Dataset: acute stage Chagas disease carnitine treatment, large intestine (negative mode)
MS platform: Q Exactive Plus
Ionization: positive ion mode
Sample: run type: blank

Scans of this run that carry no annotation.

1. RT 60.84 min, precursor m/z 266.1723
m/z (Th),Relative
266.172,1.00
243.090,0.04
243.054,0.06
212.957,0.03
199.062,0.03
134.032,0.04
56.965,0.14
53.027,0.02

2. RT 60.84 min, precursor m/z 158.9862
m/z (Th),Relative
158.986,0.11
139.018,0.11
136.008,0.13
135.970,0.13
134.012,0.15
117.997,0.11
117.960,1.00
116.002,0.40
115.047,0.13
106.041,0.06
97.992,0.55
94.944,0.11
90.977,0.42
76.933,0.54
76.928,0.11
58.961,0.43
56.965,0.13

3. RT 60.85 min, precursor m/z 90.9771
m/z (Th),Relative
86.888,0.11
75.996,0.12
73.085,1.00
73.078,0.13
65.039,0.21

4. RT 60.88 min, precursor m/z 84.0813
m/z (Th),Relative
84.081,1.00
67.055,0.02
57.054,0.01
56.050,0.23
55.055,0.02

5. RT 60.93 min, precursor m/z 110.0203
m/z (Th),Relative
110.020,0.04
96.010,0.04
87.004,1.00
77.999,0.55
72.937,0.04
69.045,0.13

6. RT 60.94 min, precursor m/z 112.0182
m/z (Th),Relative
112.018,0.07
98.008,0.23
95.024,0.22
89.002,1.00
88.005,0.05
79.997,0.10
69.045,0.08

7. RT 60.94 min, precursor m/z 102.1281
m/z (Th),Relative
102.128,0.15
88.023,0.08
79.018,0.37
70.013,0.34
61.008,0.06
56.965,1.00

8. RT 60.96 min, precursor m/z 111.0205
m/z (Th),Relative
111.020,0.04
97.010,0.20
88.005,1.00
79.018,0.05
78.999,0.12
56.965,0.07

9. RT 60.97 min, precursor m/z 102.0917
m/z (Th),Relative
102.092,0.06
88.023,0.08
79.018,0.50
70.013,0.40
61.008,0.08
56.965,1.00

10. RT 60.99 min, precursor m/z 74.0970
m/z (Th),Relative
74.097,1.00
57.045,0.04
57.034,0.17
56.050,0.41

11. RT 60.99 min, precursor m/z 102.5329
m/z (Th),Relative
88.023,0.11
79.018,0.45
70.013,0.36
59.061,0.10
56.965,1.00

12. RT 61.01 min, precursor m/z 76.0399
m/z (Th),Relative
76.040,0.90
59.037,0.81
58.066,1.00
58.029,0.15

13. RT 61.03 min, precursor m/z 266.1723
m/z (Th),Relative
266.172,1.00
255.015,0.03
243.090,0.12
243.053,0.05
157.977,0.03
154.903,0.03
136.061,0.03
134.033,0.05
69.973,0.19
57.071,0.04
56.965,0.13
51.895,0.03

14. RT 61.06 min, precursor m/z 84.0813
m/z (Th),Relative
84.081,1.00
67.055,0.02
57.054,0.01
56.050,0.25
55.055,0.02

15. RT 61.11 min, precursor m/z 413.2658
m/z (Th),Relative
413.265,1.00
304.941,0.03
301.141,0.11
260.162,0.03
189.014,0.03
132.988,0.03
91.055,0.03
86.097,0.03
70.947,0.05
70.944,0.03
68.993,0.03
64.978,0.13
60.924,0.03
56.965,0.04

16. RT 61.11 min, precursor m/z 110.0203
m/z (Th),Relative
110.020,0.04
87.004,1.00
77.999,0.55
72.938,0.04
69.045,0.09

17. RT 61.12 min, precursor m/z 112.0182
m/z (Th),Relative
112.018,0.07
98.007,0.22
95.024,0.27
89.002,1.00
88.005,0.06
79.997,0.11
69.045,0.09

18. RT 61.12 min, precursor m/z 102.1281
m/z (Th),Relative
102.128,0.16
88.023,0.06
79.018,0.45
70.013,0.45
61.008,0.09
56.965,1.00

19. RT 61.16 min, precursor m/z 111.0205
m/z (Th),Relative
97.010,0.23
88.005,1.00
79.018,0.05
78.999,0.15
60.045,0.06
56.965,0.09

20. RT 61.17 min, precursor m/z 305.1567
m/z (Th),Relative
305.157,1.00
287.106,0.01
264.127,0.02
236.923,0.03
172.211,0.01
168.936,0.07
164.921,0.02
113.060,0.07
91.055,0.02
64.978,0.16
62.982,0.02
56.965,0.06

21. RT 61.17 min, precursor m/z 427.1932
m/z (Th),Relative
427.191,1.00
385.144,0.03
323.145,0.14
299.109,0.04
237.110,0.12
213.074,0.07
195.062,0.06
64.978,0.07

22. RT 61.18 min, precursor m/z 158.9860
m/z (Th),Relative
158.986,0.13
139.018,0.11
136.008,0.13
135.970,0.13
134.012,0.16
117.997,0.12
117.960,1.00
116.031,0.04
116.002,0.42
115.047,0.14
106.041,0.06
97.992,0.62
94.944,0.15
90.977,0.45
76.933,0.57
76.928,0.10
64.978,0.05
58.961,0.51
56.965,0.14

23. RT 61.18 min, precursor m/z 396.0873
m/z (Th),Relative
396.087,0.48
336.065,1.00
286.089,0.06
216.024,0.32
172.034,0.08
144.039,0.07
132.987,0.08
104.992,0.34
104.008,0.12
62.982,0.21

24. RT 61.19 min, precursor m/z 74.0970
m/z (Th),Relative
74.097,1.00
57.045,0.03
57.034,0.15
56.050,0.39

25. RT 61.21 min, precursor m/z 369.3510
m/z (Th),Relative
369.349,1.00
301.212,0.22
215.178,0.06
189.164,0.05
175.147,0.09
161.132,0.38
149.132,0.06
147.116,0.46
135.117,0.26
133.101,0.11
123.117,0.10
121.101,0.19
119.086,0.19
111.117,0.05
109.101,0.37
107.085,0.26
105.070,0.25
97.101,0.08
95.086,0.46
93.070,0.22
83.086,0.22
81.070,0.41
79.054,0.06
69.070,0.18
67.055,0.26
64.978,0.09
57.070,0.09
55.055,0.08

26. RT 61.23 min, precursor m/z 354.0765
m/z (Th),Relative
354.076,1.00
336.066,0.26
244.078,0.32
226.068,0.10
216.024,0.11
172.034,0.03
146.019,0.11
132.987,0.77
104.992,0.18
104.008,0.08
64.978,0.06
62.982,0.16

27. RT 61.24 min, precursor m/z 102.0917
m/z (Th),Relative
102.092,0.06
88.023,0.08
79.018,0.44
70.013,0.42
61.008,0.07
56.965,1.00

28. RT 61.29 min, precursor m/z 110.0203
m/z (Th),Relative
110.020,0.04
87.004,1.00
77.999,0.53
69.045,0.10

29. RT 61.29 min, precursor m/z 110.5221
m/z (Th),Relative
97.010,0.20
88.005,1.00
87.004,0.42
79.018,0.07
78.999,0.12
77.999,0.24
69.045,0.07
60.045,0.05
56.965,0.08

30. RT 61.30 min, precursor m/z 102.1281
m/z (Th),Relative
102.128,0.14
88.024,0.06
79.018,0.46
70.013,0.39
61.008,0.06
56.965,1.00

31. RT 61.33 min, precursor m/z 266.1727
m/z (Th),Relative
266.172,1.00
243.089,0.04
243.053,0.07
134.032,0.03
98.955,0.02
89.931,0.03
64.978,0.04
59.050,0.03
56.965,0.12

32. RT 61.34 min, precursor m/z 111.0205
m/z (Th),Relative
97.010,0.20
88.005,1.00
79.018,0.05
78.999,0.12
60.045,0.04
56.965,0.08

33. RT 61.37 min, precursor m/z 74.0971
m/z (Th),Relative
74.097,1.00
57.045,0.03
57.034,0.16
56.050,0.41

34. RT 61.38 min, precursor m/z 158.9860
m/z (Th),Relative
158.986,0.14
139.018,0.10
136.008,0.15
135.970,0.13
134.012,0.11
117.997,0.14
117.960,1.00
116.002,0.37
115.047,0.15
106.041,0.05
100.076,0.05
97.992,0.55
94.944,0.13
90.977,0.38
76.933,0.53
76.928,0.12
72.081,0.04
64.978,0.04
58.961,0.41
56.965,0.13

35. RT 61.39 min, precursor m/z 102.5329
m/z (Th),Relative
88.023,0.08
79.018,0.38
70.013,0.32
69.881,0.12
61.008,0.08
59.061,0.07
56.965,1.00

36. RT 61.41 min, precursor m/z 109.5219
m/z (Th),Relative
87.004,1.00
77.999,0.53
69.045,0.11

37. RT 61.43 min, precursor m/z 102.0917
m/z (Th),Relative
102.091,0.05
88.023,0.09
79.018,0.42
70.013,0.49
61.008,0.08
56.965,1.00

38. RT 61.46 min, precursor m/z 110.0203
m/z (Th),Relative
110.020,0.07
87.004,1.00
77.999,0.56
69.045,0.09

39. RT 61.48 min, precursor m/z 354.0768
m/z (Th),Relative
354.076,1.00
336.065,0.21
244.078,0.32
226.069,0.08
216.024,0.15
172.035,0.06
146.019,0.08
132.987,0.72
104.992,0.21
104.008,0.03
62.982,0.14

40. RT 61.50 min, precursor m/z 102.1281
m/z (Th),Relative
102.128,0.16
88.023,0.09
79.018,0.37
70.013,0.38
61.008,0.06
56.965,1.00

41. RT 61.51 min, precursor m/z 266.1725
m/z (Th),Relative
266.171,1.00
243.089,0.09
243.053,0.10
225.043,0.05
199.065,0.04
134.032,0.03
115.971,0.03
81.070,0.04
77.019,0.02
69.070,0.03
56.965,0.12

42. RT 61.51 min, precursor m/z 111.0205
m/z (Th),Relative
111.020,0.05
97.010,0.25
88.005,1.00
79.018,0.06
78.999,0.13
60.045,0.05
56.965,0.09

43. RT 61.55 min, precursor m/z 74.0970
m/z (Th),Relative
74.097,1.00
57.045,0.04
57.034,0.18
56.050,0.40

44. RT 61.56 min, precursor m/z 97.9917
m/z (Th),Relative
70.066,0.07
56.965,1.00

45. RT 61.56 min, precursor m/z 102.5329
m/z (Th),Relative
79.018,0.47
70.013,0.34
56.965,1.00

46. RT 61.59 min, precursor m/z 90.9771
m/z (Th),Relative
73.085,1.00
65.039,0.40
53.015,0.10

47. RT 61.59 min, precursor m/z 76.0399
m/z (Th),Relative
76.040,0.95
59.037,1.00
58.066,0.97
58.029,0.15

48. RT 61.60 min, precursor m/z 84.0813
m/z (Th),Relative
84.081,1.00
67.055,0.02
57.054,0.01
56.050,0.23
55.055,0.02

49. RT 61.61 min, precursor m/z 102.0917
m/z (Th),Relative
102.091,0.05
88.023,0.07
79.018,0.47
70.013,0.43
69.883,0.04
61.008,0.05
56.965,1.00

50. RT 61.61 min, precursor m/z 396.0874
m/z (Th),Relative
396.086,0.58
336.065,1.00
286.088,0.07
216.024,0.39
172.034,0.09
144.039,0.09
132.987,0.11
104.992,0.40
104.008,0.11
62.982,0.22

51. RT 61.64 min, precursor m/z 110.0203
m/z (Th),Relative
110.020,0.06
87.004,1.00
77.999,0.56
69.045,0.08
